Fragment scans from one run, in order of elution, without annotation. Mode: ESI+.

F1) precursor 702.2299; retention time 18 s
Mass	norm. int.
163.060	5
191.039	3
200.044	4
263.060	4
272.067	10
281.071	7
344.086	4
353.092	20
362.098	100
363.100	5
365.106	26

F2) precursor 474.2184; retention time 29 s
Mass	norm. int.
85.029	4
86.097	31
97.028	4
127.037	7
132.102	100
133.105	12
145.050	10
163.060	4

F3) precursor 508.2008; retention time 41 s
Mass	norm. int.
97.032	7
103.054	7
107.052	8
120.081	89
131.051	10
145.050	8
163.061	6
166.087	100
167.091	12
262.959	6
279.035	6
368.038	5
412.061	5
435.062	5

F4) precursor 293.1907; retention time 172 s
Mass	norm. int.
81.072	16
84.084	10
99.045	30
102.092	83
123.117	50
131.000	11
145.049	100
150.894	10
161.147	10
202.108	99
203.109	24
227.070	11
250.931	10
272.886	10

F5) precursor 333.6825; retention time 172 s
Mass	norm. int.
110.072	100
118.084	13
159.112	20
162.067	29
165.079	14
190.065	17
195.079	16
207.089	57
234.098	14
235.082	36
252.108	70
270.127	12
286.134	14
331.150	31

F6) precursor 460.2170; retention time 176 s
Mass	norm. int.
102.088	11
123.117	14
128.109	11
136.083	17
145.047	18
173.022	12
184.067	17
200.050	11
202.106	43
203.055	23
260.113	100
301.073	100
302.077	17
460.219	13

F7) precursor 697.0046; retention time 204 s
Mass	norm. int.
110.071	68
129.103	73
130.086	50
147.111	88
199.072	55
201.124	59
213.089	67
217.084	90
231.095	52
310.181	56
387.201	57
500.285	89
540.266	51
629.323	100

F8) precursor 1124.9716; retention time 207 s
Mass	norm. int.
147.113	45
286.161	64
310.178	85
439.220	66
540.268	89
541.270	42
700.323	39
755.277	38
1026.493	85
1026.990	54
1027.486	40
1067.001	80
1075.987	55
1124.975	100

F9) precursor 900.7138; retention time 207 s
Mass	norm. int.
116.071	41
129.105	19
169.065	19
183.151	20
187.145	35
211.146	32
240.133	51
298.180	20
309.153	22
371.226	100
468.284	18
540.265	24
556.266	19
883.417	23

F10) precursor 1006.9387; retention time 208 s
Mass	norm. int.
213.087	54
231.098	97
243.133	52
308.163	39
310.177	42
326.171	73
344.183	49
413.203	29
473.225	32
540.268	100
541.271	48
542.248	41
655.334	28
1006.942	37

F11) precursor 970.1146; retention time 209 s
Mass	norm. int.
102.055	39
104.053	60
133.061	100
183.149	68
246.098	35
303.109	96
304.118	43
404.208	47
435.167	68
512.291	46
613.289	45
613.801	36
669.842	38
785.841	47

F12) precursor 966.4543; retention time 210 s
Mass	norm. int.
86.097	40
213.088	58
231.099	85
308.160	38
310.178	50
326.172	100
344.179	52
413.205	34
473.227	45
540.268	83
542.247	45
560.256	49
655.331	40
966.450	36

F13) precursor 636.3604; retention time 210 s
Mass	norm. int.
110.071	100
181.099	52
183.150	91
205.121	43
208.108	64
209.092	45
252.109	56
294.182	66
363.205	54
379.172	42
420.232	62
420.729	53
448.232	55
560.353	48

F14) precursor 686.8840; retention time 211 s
Mass	norm. int.
110.072	35
119.082	93
183.150	66
195.077	41
202.119	19
205.119	25
211.145	45
230.114	100
252.110	26
282.181	43
365.206	38
365.706	20
413.733	21
448.231	27

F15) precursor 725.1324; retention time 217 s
Mass	norm. int.
136.098	9
157.110	10
183.149	22
227.100	9
229.156	100
230.156	30
254.157	10
334.088	9
383.164	9
422.783	9
431.283	19
543.196	10
596.848	12
677.896	9

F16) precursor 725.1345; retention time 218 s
Mass	norm. int.
130.072	10
155.082	9
157.058	9
157.112	15
229.155	100
281.127	9
325.174	8
337.114	12
400.188	9
595.722	9
630.398	9
650.048	9
695.439	9
716.039	9

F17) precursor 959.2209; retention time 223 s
Mass	norm. int.
86.099	3
143.117	5
183.149	19
184.153	6
189.126	7
211.145	22
212.146	5
286.176	100
287.180	22
385.245	6
858.400	5
858.905	6

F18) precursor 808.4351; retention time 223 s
Mass	norm. int.
110.071	69
136.075	91
183.151	79
205.120	90
230.113	73
252.110	98
280.164	100
282.181	73
448.233	62
449.236	58
476.236	96
691.358	70
692.355	67
729.401	79

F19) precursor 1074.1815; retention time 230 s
Mass	norm. int.
183.148	14
184.150	6
189.123	6
211.143	23
244.089	5
286.177	100
287.179	26
315.131	6
385.240	13
402.242	5
558.262	5
644.806	5
775.010	6
933.870	5

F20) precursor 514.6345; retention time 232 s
Mass	norm. int.
129.103	32
152.144	13
157.096	13
169.134	22
171.114	23
197.105	45
199.109	14
214.129	37
263.140	100
264.143	24
296.172	24
313.197	14
416.244	17
444.239	20

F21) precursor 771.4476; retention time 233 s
Mass	norm. int.
129.101	12
153.101	22
214.126	24
242.187	11
263.140	100
264.144	11
286.140	13
294.182	17
310.213	11
312.193	11
476.293	13
574.322	14
640.373	19
753.454	13

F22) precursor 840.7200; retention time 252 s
Mass	norm. int.
101.071	37
183.150	51
197.129	56
205.119	50
227.175	36
243.111	42
280.168	100
298.183	45
334.188	40
365.204	36
420.238	34
436.226	36
448.235	35
824.482	37

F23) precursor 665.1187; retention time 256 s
Mass	norm. int.
99.056	9
159.090	8
183.151	9
201.134	9
225.936	9
251.111	8
268.164	9
295.904	8
311.069	10
333.062	20
334.066	11
355.046	100
356.045	24
401.751	11

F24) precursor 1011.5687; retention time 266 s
Mass	norm. int.
169.135	40
199.141	42
205.100	35
213.160	40
215.139	60
226.119	97
268.168	100
269.168	35
282.178	46
299.213	35
424.255	35
572.326	44
621.866	36
770.421	52

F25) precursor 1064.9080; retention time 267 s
Mass	norm. int.
126.054	28
138.055	89
144.066	18
168.067	37
185.163	23
186.076	45
204.087	92
213.161	29
310.215	20
311.220	24
354.178	27
366.138	100
572.346	22
661.377	19

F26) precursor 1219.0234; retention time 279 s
Mass	norm. int.
136.075	51
169.132	59
185.128	66
195.076	48
211.144	59
230.115	52
298.174	63
354.180	53
408.225	66
426.233	83
572.330	61
862.481	55
1143.650	100
1144.653	70

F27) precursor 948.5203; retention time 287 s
Mass	norm. int.
110.071	27
136.074	23
181.096	24
183.149	35
185.092	31
211.143	29
226.120	33
268.128	100
269.134	24
286.142	47
332.194	36
363.197	24
371.230	27
399.221	27

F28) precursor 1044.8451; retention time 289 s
Mass	norm. int.
110.071	50
138.055	26
183.149	25
211.144	29
226.119	100
226.150	20
227.104	37
245.130	28
257.125	26
339.201	20
340.183	24
471.239	23
507.224	24
524.316	22

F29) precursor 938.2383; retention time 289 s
Mass	norm. int.
120.081	37
136.076	33
169.098	55
183.151	54
198.125	34
211.144	47
217.134	38
226.120	100
233.122	46
340.164	44
410.238	34
452.326	28
473.241	28
584.307	36

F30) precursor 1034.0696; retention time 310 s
Mass	norm. int.
138.056	35
183.147	38
186.076	34
198.126	44
211.142	79
226.119	100
268.129	31
286.136	44
294.182	42
341.181	64
342.188	46
381.210	38
436.248	46
678.396	34

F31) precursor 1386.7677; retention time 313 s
Mass	norm. int.
120.081	91
136.078	70
226.119	95
244.168	79
245.132	60
268.165	100
410.240	74
460.218	61
566.326	58
584.302	53
1284.699	53
1363.719	73
1364.729	52
1365.726	58

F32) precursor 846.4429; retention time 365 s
Mass	norm. int.
107.085	4
119.086	100
120.091	9
129.054	5
135.081	44
136.086	4
147.068	6
281.139	26
415.212	54
416.214	19
417.210	4
432.236	4
437.193	43
438.197	4

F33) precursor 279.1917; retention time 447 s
Mass	norm. int.
97.063	4
105.070	5
108.020	7
117.089	5
119.050	6
121.025	6
149.024	100
150.026	11
151.032	7
167.035	5
179.082	4
205.100	4
218.111	7
219.057	6

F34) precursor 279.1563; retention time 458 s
Mass	norm. int.
91.059	8
111.087	8
121.030	8
128.066	10
137.096	8
140.949	9
149.023	100
150.027	14
184.977	7
191.087	9
201.049	11
203.083	7
218.108	14
234.136	7

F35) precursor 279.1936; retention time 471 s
Mass	norm. int.
91.065	12
121.026	17
124.093	10
129.074	12
135.123	10
137.868	10
143.060	10
149.024	100
155.085	12
167.050	11
179.107	12
191.110	11
227.883	15
265.113	11

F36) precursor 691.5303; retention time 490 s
Mass	norm. int.
239.238	3
240.131	7
241.022	11
241.126	3
243.019	4
313.276	3
359.245	6
359.744	3
360.245	4
405.215	6
407.212	3
435.286	3
479.255	4
691.530	100

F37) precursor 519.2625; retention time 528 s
Mass	norm. int.
158.087	15
185.890	10
209.089	13
211.103	10
254.912	9
307.114	12
363.172	24
365.276	10
419.235	20
453.029	9
469.253	9
503.248	9
517.395	12
519.266	100

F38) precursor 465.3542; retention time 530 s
Mass	norm. int.
50.021	10
99.046	10
107.967	11
135.117	11
152.978	11
159.116	10
240.115	11
243.848	11
249.153	12
264.167	11
352.096	10
353.227	12
355.195	10
465.356	100

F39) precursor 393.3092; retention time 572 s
Mass	norm. int.
95.091	7
113.099	9
135.122	5
142.958	5
145.022	5
149.029	100
150.031	18
165.173	7
167.040	9
174.995	5
181.091	8
183.036	6
279.272	6
393.312	14

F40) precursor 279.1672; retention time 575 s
Mass	norm. int.
103.057	11
105.075	15
121.034	26
149.029	100
150.031	14
155.096	11
173.147	9
192.101	9
194.107	11
201.053	23
203.093	13
204.097	13
233.143	10
277.266	9

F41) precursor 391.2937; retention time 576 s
Mass	norm. int.
123.122	13
147.118	10
149.028	100
150.030	12
172.097	12
184.894	18
186.115	10
188.088	10
189.063	10
225.083	10
277.140	9
308.205	11
349.282	10
391.294	10

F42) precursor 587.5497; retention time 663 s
Mass	norm. int.
90.977	7
109.064	8
123.048	8
135.084	7
148.981	12
175.041	7
237.109	6
268.126	6
315.197	6
325.217	8
385.243	7
541.484	6
574.556	6
587.551	100

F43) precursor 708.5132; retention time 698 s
Mass	norm. int.
439.203	36
495.268	84
496.269	30
497.273	8
551.330	100
552.331	39
553.337	12
607.394	95
608.395	52
609.401	17
663.454	93
664.456	37
665.454	8
666.457	5

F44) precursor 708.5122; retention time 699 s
Mass	norm. int.
90.976	7
439.203	9
495.270	72
496.270	30
497.268	13
551.329	100
552.331	41
553.334	7
607.393	73
608.398	49
609.395	13
663.457	51
664.457	30
665.471	10

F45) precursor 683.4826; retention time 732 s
Mass	norm. int.
97.066	9
147.121	11
161.135	8
233.182	9
271.112	10
313.276	9
337.169	8
359.255	8
495.838	8
551.327	13
563.375	9
615.493	100
616.496	43
617.496	15

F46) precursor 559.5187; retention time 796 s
Mass	norm. int.
87.045	7
193.130	6
219.028	5
261.746	6
300.154	5
360.727	5
419.296	8
420.767	7
425.170	6
489.305	5
515.254	6
515.323	10
536.490	6
559.517	100

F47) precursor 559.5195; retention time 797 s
Mass	norm. int.
148.980	3
158.962	6
186.120	4
254.100	4
256.014	4
365.112	3
390.081	4
478.248	4
478.774	4
495.020	4
513.378	3
530.723	4
557.401	4
559.518	100

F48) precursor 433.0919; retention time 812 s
Mass	norm. int.
90.977	21
131.985	10
135.077	10
158.963	25
162.999	26
173.078	9
203.118	10
230.987	11
357.326	10
365.106	100
365.170	15
366.104	11
431.260	29
431.349	11

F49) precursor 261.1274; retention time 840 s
Mass	norm. int.
90.976	12
122.056	10
131.081	10
147.080	10
148.088	12
149.057	12
161.080	9
172.092	9
174.061	8
174.132	9
190.098	8
192.873	12
204.099	8
261.127	100

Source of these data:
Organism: Homo sapiens
MS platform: maXis
Method: RPLC positive mode, maXis impact HD
Material: breast milk
Data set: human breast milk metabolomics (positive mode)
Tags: breast milk, prenatal, drugs
